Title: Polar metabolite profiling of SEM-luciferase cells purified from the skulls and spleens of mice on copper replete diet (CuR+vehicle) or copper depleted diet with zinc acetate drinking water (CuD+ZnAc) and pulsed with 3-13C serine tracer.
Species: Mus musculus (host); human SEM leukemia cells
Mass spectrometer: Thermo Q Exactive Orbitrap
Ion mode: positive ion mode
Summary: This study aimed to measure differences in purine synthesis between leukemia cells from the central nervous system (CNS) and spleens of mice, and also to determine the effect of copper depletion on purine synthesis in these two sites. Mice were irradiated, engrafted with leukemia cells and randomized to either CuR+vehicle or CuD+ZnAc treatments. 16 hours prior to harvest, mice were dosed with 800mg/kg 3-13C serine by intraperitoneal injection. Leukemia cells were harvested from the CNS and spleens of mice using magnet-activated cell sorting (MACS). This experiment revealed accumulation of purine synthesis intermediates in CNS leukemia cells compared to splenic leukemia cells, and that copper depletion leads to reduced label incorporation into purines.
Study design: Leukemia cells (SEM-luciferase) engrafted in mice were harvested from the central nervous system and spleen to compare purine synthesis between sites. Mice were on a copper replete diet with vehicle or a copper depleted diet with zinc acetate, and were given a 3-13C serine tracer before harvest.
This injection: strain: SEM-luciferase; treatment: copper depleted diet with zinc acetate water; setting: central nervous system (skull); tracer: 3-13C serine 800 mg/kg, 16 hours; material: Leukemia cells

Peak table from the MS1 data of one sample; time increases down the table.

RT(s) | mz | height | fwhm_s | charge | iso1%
170 | 902.829 | 2.9e5 | 9 | - | -
170 | 301.193 | 2.4e5 | 10 | - | -
172 | 250.087 | 8.8e5 | 13 | - | -
172 | 85.028 | 4.0e5 | 6 | - | -
172 | 799.606 | 3.1e5 | 47 | - | -
172 | 84.730 | 1.7e5 | 14 | - | -
173 | 868.859 | 1.3e6 | 13 | 1 | 38
173 | 140.081 | 1.2e6 | 6 | - | -
173 | 137.082 | 1.1e6 | 5 | - | -
173 | 122.071 | 1.0e6 | 5 | - | -
173 | 160.132 | 1.0e6 | 14 | - | -
173 | 154.097 | 8.0e5 | 8 | - | -
173 | 110.071 | 7.9e5 | 8 | - | -
173 | 209.100 | 7.7e5 | 23 | - | -
173 | 231.079 | 6.0e5 | 15 | - | -
173 | 149.082 | 4.8e5 | 6 | - | -
173 | 156.076 | 4.5e5 | 10 | - | -
173 | 239.134 | 4.2e5 | 40 | - | -
173 | 894.822 | 4.1e5 | 14 | - | -
173 | 104.106 | 3.9e5 | 53 | - | -
173 | 910.821 | 3.7e5 | 14 | - | -
173 | 227.099 | 3.0e5 | 26 | - | -
173 | 102.054 | 2.8e5 | 15 | - | -
173 | 247.160 | 2.6e5 | 15 | - | -
173 | 480.919 | 2.6e5 | 21 | - | -
173 | 120.065 | 2.4e5 | 11 | - | -
173 | 90.055 | 2.4e5 | 17 | - | -
173 | 748.546 | 2.3e5 | 16 | - | -
173 | 452.431 | 2.1e5 | 6 | - | -
174 | 721.473 | 1.4e6 | 54 | - | -
174 | 456.891 | 4.7e5 | 25 | - | -
174 | 114.127 | 4.2e5 | 18 | - | -
174 | 814.656 | 3.7e5 | 23 | - | -
174 | 114.066 | 3.4e5 | 10 | - | -
174 | 884.833 | 3.1e5 | 9 | - | -
174 | 811.635 | 2.6e5 | 23 | - | -
174 | 736.399 | 2.6e5 | 13 | - | -
174 | 81.505 | 2.4e5 | 29 | - | -
175 | 229.150 | 6.9e5 | 48 | - | -
175 | 232.165 | 6.1e5 | 16 | - | -
175 | 232.054 | 3.7e5 | 13 | - | -
176 | 474.983 | 7.0e5 | 24 | - | -
176 | 139.050 | 3.4e5 | 27 | - | -
176 | 193.001 | 2.7e5 | 15 | - | -
176 | 793.525 | 2.3e5 | 18 | - | -
176 | 605.322 | 2.1e5 | 6 | - | -
176 | 87.286 | 1.9e5 | 6 | - | -
177 | 85.028 | 9.3e5 | 11 | - | -
177 | 523.921 | 3.8e5 | 16 | - | -
177 | 144.101 | 3.6e5 | 17 | - | -
177 | 726.506 | 2.6e5 | 45 | - | -
177 | 328.095 | 2.3e5 | 49 | - | -
177 | 163.075 | 2.1e5 | 10 | - | -
178 | 202.179 | 1.3e6 | 16 | - | -
178 | 449.942 | 1.0e6 | 26 | - | -
178 | 147.076 | 9.7e5 | 15 | - | -
178 | 842.923 | 7.5e5 | 31 | - | -
178 | 233.147 | 7.2e5 | 15 | - | -
178 | 173.080 | 5.2e5 | 15 | - | -
178 | 852.859 | 5.0e5 | 11 | - | -
178 | 486.975 | 4.9e5 | 25 | - | -
178 | 412.914 | 4.0e5 | 22 | - | -
178 | 261.123 | 3.9e5 | 15 | - | -
178 | 750.374 | 3.8e5 | 17 | - | -
178 | 780.558 | 3.4e5 | 53 | - | -
178 | 140.126 | 3.0e5 | 26 | - | -
178 | 306.252 | 2.9e5 | 50 | - | -
178 | 111.493 | 2.7e5 | 29 | - | -
178 | 350.289 | 2.6e5 | 14 | - | -
178 | 719.509 | 2.3e5 | 7 | - | -
178 | 216.193 | 2.1e5 | 5 | - | -
180 | 232.159 | 1.1e6 | 13 | - | -
180 | 475.975 | 4.1e5 | 25 | - | -
180 | 776.524 | 3.3e5 | 8 | - | -
180 | 112.075 | 2.2e5 | 21 | - | -
180 | 818.573 | 2.1e5 | 11 | - | -
180 | 72.049 | 1.9e5 | 101 | - | -
181 | 790.528 | 4.1e5 | 17 | - | -
181 | 182.164 | 2.4e5 | 32 | - | -
181 | 506.223 | 2.4e5 | 16 | - | -
181 | 561.297 | 2.3e5 | 9 | - | -
181 | 649.348 | 2.3e5 | 9 | - | -
182 | 817.901 | 1.1e6 | 52 | - | -
182 | 242.095 | 4.3e5 | 22 | - | -
182 | 751.378 | 2.3e5 | 19 | - | -
182 | 831.878 | 2.2e5 | 48 | - | -
182 | 155.106 | 2.0e5 | 8 | - | -
183 | 419.942 | 1.5e6 | 54 | - | -
183 | 240.097 | 1.2e6 | 11 | - | -
183 | 445.984 | 9.2e5 | 25 | - | -
183 | 420.933 | 8.3e5 | 37 | - | -
183 | 90.547 | 4.1e5 | 48 | - | -
183 | 90.546 | 3.4e5 | 57 | - | -
183 | 621.406 | 2.8e5 | 30 | - | -
183 | 142.086 | 2.6e5 | 15 | - | -
183 | 627.500 | 2.4e5 | 7 | - | -
183 | 424.340 | 2.3e5 | 14 | - | -
183 | 276.171 | 2.3e5 | 8 | - | -
183 | 800.583 | 2.3e5 | 15 | - | -
183 | 752.374 | 2.2e5 | 6 | - | -
183 | 752.485 | 2.2e5 | 21 | - | -
183 | 821.593 | 2.1e5 | 10 | - | -
184 | 380.148 | 5.2e5 | 124 | - | -
184 | 146.117 | 3.7e5 | 9 | - | -
184 | 449.954 | 3.4e5 | 23 | - | -
184 | 121.039 | 3.0e5 | 24 | - | -
184 | 459.041 | 3.0e5 | 32 | - | -
184 | 380.317 | 2.6e5 | 10 | - | -
184 | 75.099 | 2.3e5 | 17 | - | -
184 | 403.096 | 2.2e5 | 40 | - | -
184 | 267.076 | 1.9e5 | 86 | - | -
184 | 87.286 | 1.6e5 | 15 | - | -
185 | 650.434 | 4.4e5 | 57 | - | -
185 | 389.238 | 3.5e5 | 14 | - | -
185 | 345.215 | 2.7e5 | 8 | - | -
185 | 844.920 | 2.3e5 | 16 | - | -
185 | 840.540 | 2.2e5 | 13 | - | -
185 | 294.106 | 2.2e5 | 70 | - | -
185 | 91.713 | 1.5e5 | 17 | - | -
186 | 442.011 | 6.7e5 | 30 | - | -
186 | 167.081 | 2.8e5 | 13 | - | -
186 | 366.281 | 2.7e5 | 46 | - | -
186 | 230.170 | 2.3e5 | 31 | - | -
186 | 193.001 | 1.4e5 | 14 | - | -
188 | 97.076 | 1.1e6 | 8 | - | -
188 | 140.081 | 8.9e5 | 5 | - | -
188 | 225.066 | 5.8e5 | 10 | - | -
188 | 154.097 | 5.4e5 | 8 | - | -
188 | 136.086 | 5.2e5 | 8 | - | -
188 | 305.145 | 3.6e5 | 13 | - | -
188 | 166.097 | 2.5e5 | 8 | - | -
188 | 864.616 | 1.8e5 | 8 | - | -
189 | 843.918 | 6.1e5 | 31 | - | -
189 | 257.070 | 5.7e5 | 32 | - | -
189 | 168.065 | 3.5e5 | 17 | - | -
189 | 180.101 | 2.9e5 | 42 | - | -
189 | 764.490 | 2.2e5 | 10 | - | -
189 | 150.054 | 2.1e5 | 9 | - | -
189 | 577.380 | 2.0e5 | 15 | - | -
189 | 349.167 | 2.0e5 | 11 | - | -
190 | 197.128 | 1.2e6 | 18 | - | -
190 | 256.221 | 2.1e5 | 56 | - | -
192 | 609.354 | 2.2e5 | 11 | - | -
192 | 832.874 | 2.1e5 | 13 | - | -
193 | 282.269 | 1.8e5 | 15 | - | -
193 | 748.546 | 1.7e5 | 22 | - | -
194 | 751.513 | 2.0e5 | 11 | - | -
194 | 220.125 | 1.5e5 | 13 | - | -
196 | 163.075 | 2.2e5 | 48 | - | -
196 | 533.353 | 1.9e5 | 15 | - | -
196 | 795.541 | 1.3e5 | 8 | - | -
197 | 113.070 | 6.2e5 | 16 | - | -
197 | 304.288 | 2.3e5 | 48 | - | -
197 | 428.926 | 2.1e5 | 17 | - | -
197 | 653.380 | 2.0e5 | 10 | - | -
197 | 310.099 | 1.9e5 | 94 | - | -
197 | 696.404 | 1.9e5 | 31 | - | -
197 | 421.311 | 1.6e5 | 11 | - | -
198 | 140.081 | 8.4e5 | 7 | - | -
198 | 122.071 | 8.1e5 | 6 | - | -
198 | 173.091 | 1.7e5 | 16 | - | -
198 | 163.147 | 1.6e5 | 13 | - | -
198 | 163.132 | 1.4e5 | 9 | - | -
199 | 131.033 | 3.5e5 | 14 | - | -
199 | 310.298 | 2.7e5 | 75 | - | -
199 | 863.601 | 1.6e5 | 14 | - | -
199 | 204.085 | 1.5e5 | 10 | - | -
200 | 156.101 | 1.4e5 | 7 | - | -
201 | 491.954 | 6.4e5 | 46 | - | -
201 | 290.259 | 1.9e5 | 9 | - | -
201 | 371.208 | 1.9e5 | 7 | - | -
201 | 368.406 | 1.8e5 | 18 | - | -
201 | 257.107 | 1.7e5 | 11 | - | -
201 | 627.501 | 1.6e5 | 22 | - | -
202 | 184.096 | 5.7e5 | 52 | - | -
202 | 790.528 | 2.3e5 | 17 | - | -
202 | 72.050 | 2.3e5 | 76 | - | -
202 | 186.075 | 2.2e5 | 23 | - | -
202 | 109.101 | 2.0e5 | 26 | - | -
202 | 297.231 | 1.5e5 | 5 | - | -
204 | 150.026 | 2.6e5 | 58 | - | -
204 | 283.069 | 2.5e5 | 80 | - | -
204 | 794.536 | 2.2e5 | 10 | - | -
204 | 402.983 | 1.5e5 | 24 | - | -
204 | 755.543 | 1.5e5 | 6 | - | -
204 | 87.062 | 1.1e5 | 8 | - | -
205 | 175.147 | 2.5e5 | 76 | - | -
205 | 716.524 | 1.9e5 | 11 | - | -
205 | 702.504 | 1.7e5 | 18 | - | -
205 | 285.196 | 1.7e5 | 16 | - | -
205 | 136.111 | 1.5e5 | 15 | - | -
205 | 89.842 | 1.5e5 | 15 | - | -
205 | 854.542 | 1.4e5 | 16 | - | -
206 | 98.071 | 7.0e5 | 7 | - | -
206 | 136.086 | 2.7e5 | 19 | - | -
206 | 336.009 | 1.9e5 | 77 | - | -
206 | 142.086 | 1.2e5 | 10 | - | -
207 | 220.126 | 1.8e5 | 14 | - | -
207 | 191.142 | 1.4e5 | 36 | - | -
207 | 84.395 | 1.1e5 | 14 | - | -
